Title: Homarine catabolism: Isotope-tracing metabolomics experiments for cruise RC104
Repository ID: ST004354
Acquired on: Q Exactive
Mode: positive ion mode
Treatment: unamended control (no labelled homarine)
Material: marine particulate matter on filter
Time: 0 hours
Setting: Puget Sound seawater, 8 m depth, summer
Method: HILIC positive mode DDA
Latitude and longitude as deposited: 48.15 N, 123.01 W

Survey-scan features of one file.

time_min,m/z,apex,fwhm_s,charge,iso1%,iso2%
10.60,300.1649,3.5e4,13,-,-,-
10.60,182.9703,1.8e4,36,-,-,-
10.60,234.9893,1.5e4,38,-,-,-
10.60,85.0289,1.3e4,15,-,-,-
10.60,124.0063,1.3e4,32,-,-,-
10.60,313.0530,1.1e4,16,-,-,-
10.62,329.1338,3.1e4,28,-,-,-
10.62,86.0799,1.8e4,47,-,-,-
10.62,149.0708,1.7e4,11,-,-,-
10.62,202.0226,7.1e3,13,-,-,-
10.62,266.1596,7.0e3,8,-,-,-
10.64,115.5573,2.8e4,108,-,-,-
10.64,97.0288,1.3e4,16,-,-,-
10.64,93.0550,1.1e4,14,-,-,-
10.66,368.4953,9.2e3,17,-,-,-
10.69,193.0892,1.2e4,10,-,-,-
10.69,216.0961,1.1e4,17,-,-,-
10.69,258.9897,1.0e4,40,-,-,-
10.69,173.0209,1.0e4,21,-,-,-
10.69,135.1015,8.9e3,28,-,-,-
10.71,98.9845,3.3e4,29,-,-,-
10.71,185.9870,2.1e4,49,-,-,-
10.71,242.2224,1.3e4,41,-,-,-
10.71,366.4982,1.0e4,21,-,-,-
10.71,172.0967,8.9e3,16,-,-,-
10.71,117.1024,7.8e3,12,-,-,-
10.71,71.0691,7.1e3,15,-,-,-
10.71,104.0372,6.9e3,15,-,-,-
10.74,115.0602,2.5e4,39,-,-,-
10.74,140.0106,1.6e4,15,-,-,-
10.74,89.0714,8.0e3,15,-,-,-
10.76,176.9914,1.6e4,43,-,-,-
10.76,186.9711,1.5e4,41,-,-,-
10.76,158.0811,1.0e4,50,-,-,-
10.76,269.0267,8.2e3,11,-,-,-
10.78,174.9879,1.9e4,45,-,-,-
10.78,112.0759,1.6e4,55,-,-,-
10.78,202.0033,1.3e4,47,-,-,-
10.78,174.0039,9.5e3,16,-,-,-
10.78,275.1346,9.3e3,14,-,-,-
10.78,179.1623,7.4e3,8,-,-,-
10.80,95.0495,2.4e4,28,-,-,-
10.80,290.1424,1.3e4,14,-,-,-
10.80,214.0171,9.5e3,27,-,-,-
10.80,106.0421,7.8e3,19,-,-,-
10.80,74.0328,7.6e3,15,-,-,-
10.80,114.1046,7.0e3,7,-,-,-
10.80,184.1806,6.8e3,13,-,-,-
10.82,84.0579,2.6e4,20,-,-,-
10.82,213.9811,1.7e4,42,-,-,-
10.82,201.1232,1.5e4,27,-,-,-
10.82,134.0963,1.0e4,31,-,-,-
10.82,305.9002,7.3e3,20,-,-,-
10.84,187.1262,8.5e3,11,-,-,-
10.84,230.2475,8.0e3,11,-,-,-
10.84,160.9767,7.4e3,20,-,-,-
10.87,200.0434,3.2e4,47,-,-,-
10.87,163.0793,1.7e4,28,-,-,-
10.87,182.9870,1.2e4,32,-,-,-
10.87,313.1431,6.8e3,11,-,-,-
10.89,187.9841,1.5e4,35,-,-,-
10.89,292.9270,9.0e3,25,-,-,-
10.89,188.9681,8.7e3,21,-,-,-
10.91,134.0811,2.6e4,23,-,-,-
10.91,294.8846,2.3e4,20,-,-,-
10.91,95.0492,1.9e4,9,-,-,-
10.91,293.9235,1.7e4,44,-,-,-
10.91,160.0177,1.5e4,26,-,-,-
10.91,203.0431,1.4e4,46,-,-,-
10.91,117.9546,1.4e4,42,-,-,-
10.91,88.1125,8.8e3,12,-,-,-
10.91,157.9384,8.4e3,18,-,-,-
10.91,317.8768,6.9e3,11,-,-,-
10.91,279.9497,6.6e3,13,-,-,-
10.94,198.9649,3.4e4,45,-,-,-
10.94,147.0763,1.7e4,37,-,-,-
10.94,256.1653,7.1e3,34,-,-,-
10.94,112.0997,6.6e3,15,-,-,-
10.96,250.1283,2.7e4,26,-,-,-
10.96,201.0108,1.1e4,41,-,-,-
10.96,385.8489,9.9e3,13,-,-,-
10.96,128.0706,9.8e3,39,-,-,-
10.96,307.9037,7.5e3,28,-,-,-
10.96,254.9007,6.9e3,12,-,-,-
10.97,189.1232,2.7e4,26,-,-,-
10.97,123.0488,1.8e4,26,-,-,-
10.97,303.9029,1.7e4,27,-,-,-
10.97,295.9271,1.5e4,30,-,-,-
10.97,305.9065,1.4e4,37,-,-,-
10.97,250.9065,1.3e4,37,-,-,-
10.97,214.9424,1.1e4,28,-,-,-
10.97,310.8620,8.5e3,8,-,-,-
11.00,142.0071,3.4e4,44,-,-,-
11.00,200.9620,3.1e4,32,-,-,-
11.00,291.9328,3.1e4,31,-,-,-
11.00,301.9058,2.3e4,31,-,-,-
11.00,202.0406,1.5e4,47,-,-,-
11.00,260.9870,9.2e3,8,-,-,-
11.00,383.8517,9.2e3,20,-,-,-
11.00,216.9395,7.6e3,12,-,-,-
11.02,293.9299,3.4e4,27,-,-,-
11.02,252.9035,1.8e4,24,-,-,-
11.02,315.8795,1.5e4,19,-,-,-
11.02,292.8873,1.3e4,27,-,-,-
11.02,288.9327,1.3e4,39,-,-,-
11.02,160.0733,1.3e4,15,-,-,-
11.02,267.9264,1.2e4,12,-,-,-
11.02,263.9321,1.2e4,27,-,-,-
11.02,114.1045,7.0e3,14,-,-,-
11.02,142.1226,6.6e3,8,-,-,-
11.04,175.1076,3.5e4,17,-,-,-
11.04,278.1402,2.4e4,15,-,-,-
11.04,277.9525,1.7e4,36,-,-,-
11.04,296.8817,1.7e4,31,-,-,-
11.04,265.9292,1.6e4,28,-,-,-
11.04,275.9554,1.5e4,33,-,-,-
11.04,303.9095,1.2e4,21,-,-,-
11.04,313.8824,1.2e4,33,-,-,-
11.04,260.9526,1.0e4,13,-,-,-
11.04,192.0865,9.7e3,20,-,-,-
11.04,172.0966,8.5e3,11,-,-,-
11.04,251.1112,7.8e3,8,-,-,-
11.07,257.9893,3.2e4,19,-,-,-
11.07,145.0009,1.6e4,19,-,-,-
11.07,218.9600,1.5e4,19,-,-,-
11.07,232.9404,1.4e4,15,-,-,-
11.07,80.9484,1.3e4,22,-,-,-
11.07,216.9628,1.3e4,12,-,-,-
11.07,354.0883,1.3e4,6,-,-,-
11.07,288.9735,1.2e4,12,-,-,-
11.07,261.9838,1.2e4,19,-,-,-
11.07,173.0919,8.6e3,34,-,-,-
11.07,279.9030,6.6e3,15,-,-,-
11.09,207.0725,3.6e4,283,-,-,-
11.09,259.9865,3.4e4,19,-,-,-
11.09,253.1409,2.5e4,16,-,-,-
11.09,356.1174,2.1e4,14,-,-,-
11.09,180.9988,1.9e4,8,-,-,-
11.09,256.9871,1.8e4,6,-,-,-
11.09,286.9762,1.7e4,15,-,-,-
11.09,242.9866,1.7e4,15,-,-,-
11.09,244.9839,9.7e3,18,-,-,-
11.09,202.9915,9.4e3,11,-,-,-
11.09,109.0763,9.3e3,9,-,-,-
11.09,208.1694,9.0e3,53,-,-,-
11.09,217.0072,8.4e3,12,-,-,-
11.11,191.1025,3.4e4,17,-,-,-
11.11,95.0495,3.1e4,28,-,-,-
11.11,115.0589,2.5e4,37,-,-,-
11.11,216.9715,2.1e4,7,-,-,-
11.11,139.9722,1.4e4,7,-,-,-
11.11,123.3940,1.1e4,23,-,-,-
11.11,236.0738,8.8e3,11,-,-,-
11.11,104.0372,7.2e3,8,-,-,-
11.11,170.1287,7.2e3,10,-,-,-
11.11,253.1829,7.0e3,10,-,-,-
11.11,536.1645,6.9e3,12,-,-,-
11.11,208.1908,6.4e3,8,-,-,-
11.14,284.1965,3.0e4,165,-,-,-
11.14,175.0712,2.9e4,14,-,-,-
11.14,117.1136,2.4e4,8,-,-,-
11.14,160.0967,1.8e4,21,-,-,-
11.14,257.1527,1.7e4,21,-,-,-
11.14,215.0889,1.6e4,27,-,-,-
11.14,438.9974,1.5e4,19,-,-,-
11.14,188.0915,1.0e4,9,-,-,-
11.14,394.0064,9.5e3,18,-,-,-
11.14,332.0750,8.9e3,22,-,-,-
11.14,97.0845,8.5e3,22,-,-,-
11.14,133.0971,8.3e3,14,-,-,-
11.14,236.1490,8.0e3,7,-,-,-
11.14,123.0150,7.9e3,9,-,-,-
11.16,209.0517,1.8e4,14,-,-,-
11.16,168.0253,1.6e4,55,-,-,-
11.16,320.1090,1.3e4,140,-,-,-
11.16,261.1430,1.1e4,22,-,-,-
11.16,359.1381,1.1e4,45,-,-,-
11.16,647.8831,1.0e4,30,-,-,-
11.16,161.0919,9.8e3,26,-,-,-
11.16,186.1851,7.9e3,26,-,-,-
11.18,203.1389,2.3e4,26,-,-,-
11.18,172.1523,1.2e4,77,-,-,-
11.18,145.9854,1.1e4,41,-,-,-
11.18,128.9535,8.3e3,22,-,-,-
11.18,244.1177,6.2e3,14,-,-,-
11.20,201.0388,3.5e4,195,-,-,-
11.20,383.3991,3.3e4,202,-,-,-
11.20,124.0038,2.7e4,19,-,-,-
11.20,161.0630,2.0e4,17,-,-,-
11.20,223.0207,1.5e4,45,-,-,-
11.20,137.9801,1.4e4,122,-,-,-
11.20,303.9586,9.9e3,14,-,-,-
11.20,103.0869,9.4e3,27,-,-,-
11.20,184.1807,9.4e3,7,-,-,-
11.20,179.1621,8.0e3,8,-,-,-
11.20,502.9139,7.3e3,15,-,-,-
11.23,183.1603,2.7e4,48,-,-,-
11.23,288.0345,1.4e4,9,-,-,-
11.23,126.0349,1.2e4,11,-,-,-
11.23,189.0868,1.2e4,14,-,-,-
